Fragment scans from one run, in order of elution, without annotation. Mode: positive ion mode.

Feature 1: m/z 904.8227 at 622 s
74.0989: 1
601.5195: 1
602.5208: 5
603.5236: 14
604.5277: 23
605.5339: 19
606.5436: 11
607.5455: 6
647.5001: 2
869.7839: 1
887.7872: 6
904.8114: 100

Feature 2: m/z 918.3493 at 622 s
612.8827: 31
613.8884: 100
614.8964: 41
615.8938: 3
918.3477: 90

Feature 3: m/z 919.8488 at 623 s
88.1133: 3
612.8811: 4
613.8899: 48
614.8936: 100
615.8975: 46
919.8489: 15

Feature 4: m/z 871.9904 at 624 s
184.0699: 17
550.5073: 20
571.4770: 20
572.5610: 100
572.5917: 30
574.4720: 30
575.4890: 84
598.5891: 48
599.5070: 20
601.4974: 10
784.5706: 57
784.6082: 47
854.7924: 12
854.8522: 61
855.7520: 24

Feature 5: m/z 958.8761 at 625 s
59.0632: 2
74.0981: 2
102.1288: 23
958.8728: 100

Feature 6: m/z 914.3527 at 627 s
608.8621: 10
609.8657: 92
610.8729: 100
611.8789: 84
612.8853: 43
613.8896: 18

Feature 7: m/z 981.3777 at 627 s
88.1127: 24
221.0848: 6
281.0464: 6
281.0619: 4
295.1058: 5
341.0050: 9
342.0132: 3
355.0598: 10
356.0658: 9
415.0322: 6
429.0892: 5
430.0696: 4
430.0882: 2
430.1087: 2
504.1122: 6
599.4932: 6
601.5320: 3
603.5386: 10
923.2842: 4
945.8004: 3
956.7683: 1
964.6989: 1
964.7283: 9
981.3820: 100

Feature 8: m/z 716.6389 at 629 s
369.3518: 47
370.3549: 100
371.3582: 59

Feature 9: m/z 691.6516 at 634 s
369.3515: 78
370.3550: 100
674.5892: 3

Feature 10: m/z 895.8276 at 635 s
88.1121: 74
89.1092: 22
325.1032: 28
577.3815: 56
808.5554: 56
808.5858: 100
830.6475: 62
830.6821: 11
848.6774: 23
860.7676: 46
878.7431: 35

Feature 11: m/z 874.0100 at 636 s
184.0731: 16
252.2644: 7
269.2230: 4
313.2766: 3
552.4999: 5
572.7586: 3
573.4893: 9
574.4893: 24
574.5915: 81
575.4982: 61
576.5068: 100
576.6096: 6
577.5193: 19
578.5222: 25
599.4999: 43
600.5042: 86
600.5870: 5
600.6049: 9
601.5090: 15
602.5272: 7
758.5524: 24
772.5839: 6
786.5947: 83
838.7015: 9
856.7509: 57
856.8464: 23
856.8667: 4

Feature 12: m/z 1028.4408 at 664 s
633.9285: 4
634.9373: 46
635.9397: 75
636.9389: 5
761.0269: 12
903.3588: 5
1028.4277: 100

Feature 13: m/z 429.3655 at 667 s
88.1136: 23
89.1139: 6
102.1291: 17
111.1151: 4
116.1451: 13
149.0927: 4
163.1142: 21
165.0912: 100
173.1058: 5
175.1166: 5
177.0881: 6
179.1134: 4
187.1106: 3
187.1174: 5
190.0908: 8
191.1047: 9
201.1344: 4
201.1605: 4
205.1200: 15
219.1336: 8
219.1434: 3
233.1547: 8
275.2006: 4
289.2201: 3
317.2480: 4
331.2620: 4
342.2188: 22
369.2048: 17
371.3683: 11
373.3170: 10
383.3323: 41
394.2505: 5
401.3296: 4
401.3563: 4
411.3591: 7

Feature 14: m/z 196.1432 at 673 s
69.9638: 13
71.9424: 7
112.0522: 7
113.9515: 90
131.9604: 4
154.0970: 10
154.9771: 100
179.1004: 4
196.1438: 22

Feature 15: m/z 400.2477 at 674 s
88.1134: 100
271.1556: 6
383.2782: 8
400.2503: 50

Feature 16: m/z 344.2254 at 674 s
88.1135: 9
98.9855: 18
133.0874: 4
152.0623: 5
174.9912: 10
215.0235: 5
250.9992: 13
251.0450: 6
327.0081: 33
327.0778: 100
327.1997: 18
344.2238: 9

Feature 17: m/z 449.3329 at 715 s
59.0635: 100
88.1122: 5
102.1296: 6
350.3435: 3
388.9421: 4
414.2997: 4
432.3148: 5

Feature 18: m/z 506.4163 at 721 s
88.1131: 14
116.1434: 100
506.4219: 32

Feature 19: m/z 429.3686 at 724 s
88.1128: 3
102.1279: 2
103.1320: 1
116.1431: 1
137.0965: 1
149.0966: 1
163.1115: 4
165.0911: 21
175.1129: 1
177.0898: 2
191.1062: 2
205.1223: 3
219.1375: 2
233.1558: 1
261.1795: 1
383.3296: 9
401.3385: 2
411.3616: 2
429.3730: 100

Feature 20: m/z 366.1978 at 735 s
88.1134: 74
201.0463: 9
223.1092: 5
279.0930: 100
331.2513: 6
349.2610: 3
366.1996: 36

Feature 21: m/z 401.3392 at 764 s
59.0627: 1
88.1130: 40
89.1166: 11
105.0300: 1
175.1102: 1
314.2056: 2
341.0988: 4
365.3186: 4
383.3340: 7
384.2180: 1
384.2802: 5
384.2974: 2
401.3399: 100

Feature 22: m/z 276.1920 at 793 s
57.0723: 3
88.1138: 9
98.9774: 5
128.9539: 6
129.0547: 3
133.0995: 3
154.9758: 5
155.9848: 7
158.0113: 12
161.0971: 25
163.1095: 4
175.1119: 3
177.1274: 8
178.1215: 6
189.1263: 4
191.0290: 4
203.1016: 6
216.0394: 3
217.0486: 5
217.1567: 13
218.1551: 3
220.1329: 10
233.1895: 15
234.1852: 90
241.1027: 5
241.1429: 9
241.1796: 5
258.1727: 4
259.1158: 7
259.1471: 8
259.1805: 20
276.1945: 100

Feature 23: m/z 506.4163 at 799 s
88.1137: 15
116.1437: 100
506.4190: 35

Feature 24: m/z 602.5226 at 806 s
88.0744: 3
88.1133: 100
89.0595: 4
133.0842: 5
415.2555: 11
416.2564: 18
417.2582: 23
525.2126: 7
537.2610: 3
585.4454: 6

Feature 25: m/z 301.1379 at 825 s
59.0638: 2
74.0978: 1
88.1134: 14
127.0865: 3
132.9344: 7
133.0996: 1
180.9780: 48
188.9969: 7
197.0199: 2
200.0586: 5
214.1551: 18
216.0626: 2
222.9070: 7
240.9179: 3
240.9906: 3
241.0361: 9
245.0589: 6
266.1336: 2
266.1801: 2
266.2138: 2
283.1704: 12
284.1529: 3
284.1786: 15
284.2309: 2
284.2655: 5
284.2946: 15
301.1402: 100

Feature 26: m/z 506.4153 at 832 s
88.1130: 19
116.1436: 100
506.4215: 41

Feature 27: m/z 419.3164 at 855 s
57.0737: 7
71.0869: 10
85.1026: 8
88.1139: 9
127.1494: 10
149.0236: 64
167.0350: 5
275.1665: 13
293.1745: 8
336.1958: 3
359.0687: 2
384.3300: 5
402.3463: 9
419.3159: 100

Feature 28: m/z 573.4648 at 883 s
59.0634: 16
88.1136: 1
356.2878: 1
372.2354: 1
513.1842: 2
573.4648: 100

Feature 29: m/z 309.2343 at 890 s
84.0831: 40
88.1133: 36
104.9939: 24
107.9648: 34
125.0359: 22
125.1034: 28
142.0547: 26
143.1516: 27
151.0953: 27
161.1304: 25
166.0959: 34
167.1483: 39
180.1077: 52
196.1429: 27
197.1335: 24
208.1453: 28
221.0068: 22
222.1482: 22
223.8810: 29
223.9398: 38
225.1017: 33
226.1173: 35
226.1572: 100
226.1891: 36
249.1390: 31
250.1153: 34
250.1560: 38
265.1750: 55
267.1478: 47
267.9922: 24
291.1634: 25
291.1803: 25
291.2029: 41
291.9638: 95
292.1276: 52
292.1855: 29

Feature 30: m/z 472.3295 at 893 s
74.0961: 2
88.1133: 14
100.1109: 3
102.1267: 17
116.1446: 2
121.0657: 1
132.1400: 4
165.0860: 1
169.0915: 2
213.0134: 3
253.1456: 2
311.1571: 1
315.1782: 5
324.0235: 4
345.9827: 3
351.9626: 4
367.9888: 6
368.1147: 2
368.1810: 1
385.1885: 2
387.1133: 2
387.2508: 6
410.0152: 4
410.0352: 2
411.9709: 3
412.2182: 3
413.2668: 31
414.2661: 15
437.2898: 2
437.3186: 6
437.3680: 2
455.2526: 2
455.2857: 4
455.3836: 4
455.3926: 2
472.3322: 100

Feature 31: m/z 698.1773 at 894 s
521.1389: 13
594.1652: 23
638.1562: 100
656.1723: 8
698.1785: 54

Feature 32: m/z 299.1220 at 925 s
57.0732: 4
88.1138: 9
96.9514: 15
102.1284: 5
130.9384: 84
153.0130: 7
156.1029: 4
180.9785: 3
187.0012: 98
198.1166: 5
212.1375: 7
238.9371: 5
243.0642: 41
281.2494: 5
282.1334: 3
299.1262: 100

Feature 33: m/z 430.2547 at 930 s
88.1137: 75
102.1289: 32
165.0911: 3
311.2964: 3
329.2422: 3
369.9337: 5
384.3325: 14
413.1934: 4
413.2278: 3
413.3049: 7
413.3498: 3
430.2558: 100

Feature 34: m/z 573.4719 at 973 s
59.0636: 23
88.1142: 3
133.0878: 2
183.1523: 1
335.1326: 1
372.2303: 2
384.3183: 1
403.8446: 2
409.2517: 2
415.2756: 5
429.1772: 1
437.2160: 1
453.1958: 2
455.2236: 3
469.2789: 1
511.8816: 2
513.1932: 3
513.2380: 1
513.2572: 1
538.5031: 2
555.2685: 1
556.3616: 1
556.4371: 2
573.4641: 100

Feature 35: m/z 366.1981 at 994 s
88.1132: 60
201.0467: 10
223.1074: 5
279.0931: 100
324.1890: 5
331.2560: 5
366.1985: 36

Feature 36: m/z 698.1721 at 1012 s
521.1385: 10
594.1653: 18
638.1581: 100
656.1714: 7
698.1771: 54

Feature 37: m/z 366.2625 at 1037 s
88.1133: 65
201.0462: 10
223.1071: 3
279.0934: 100
282.1814: 3
331.2559: 7
366.2630: 28

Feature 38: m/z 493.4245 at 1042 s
102.1283: 100
103.1316: 24
364.1785: 4
476.3028: 9

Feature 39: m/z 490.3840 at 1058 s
83.0874: 4
88.1133: 8
100.1129: 56
391.2892: 5
455.3366: 3
490.3875: 100

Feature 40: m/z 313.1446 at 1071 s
91.0556: 73
149.0233: 100
164.9239: 5
205.0868: 26
239.0741: 5
271.2031: 4
296.1889: 3
296.1978: 3
313.1456: 59

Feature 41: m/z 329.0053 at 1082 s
59.0609: 4
80.9729: 6
88.1114: 4
98.9860: 90
102.1324: 4
104.9950: 3
128.9534: 5
162.9352: 10
164.9169: 7
174.9905: 35
176.9876: 25
183.0615: 5
184.1075: 4
186.1143: 5
197.0771: 3
222.8799: 4
227.9124: 7
228.1042: 4
243.8835: 3
247.0113: 4
251.0025: 16
252.9939: 35
255.1202: 4
266.1343: 4
266.8762: 4
266.9200: 4
269.1985: 9
270.1395: 7
284.9043: 4
295.0215: 5
311.1087: 4
312.1478: 18
312.2512: 7
312.2949: 4
312.3275: 14
329.0067: 100

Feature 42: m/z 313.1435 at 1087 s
91.0552: 68
121.0285: 3
149.0224: 100
170.0743: 4
170.1141: 3
181.0826: 6
205.0867: 27
226.1238: 8
239.0645: 4
313.1446: 50

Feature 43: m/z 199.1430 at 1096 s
54.9890: 6
57.9383: 5
74.0973: 4
97.9920: 5
98.9760: 100
99.0109: 3
113.9846: 4
115.0501: 4
116.9487: 8
138.9662: 5
140.0018: 29
157.0972: 20
157.9742: 46
158.0123: 50
180.9775: 10
181.0271: 7
199.1429: 57

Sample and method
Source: Homo sapiens
Clinical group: Sudden Infant Death Syndrome
Method: positive mode
Material: postmortem serum
Data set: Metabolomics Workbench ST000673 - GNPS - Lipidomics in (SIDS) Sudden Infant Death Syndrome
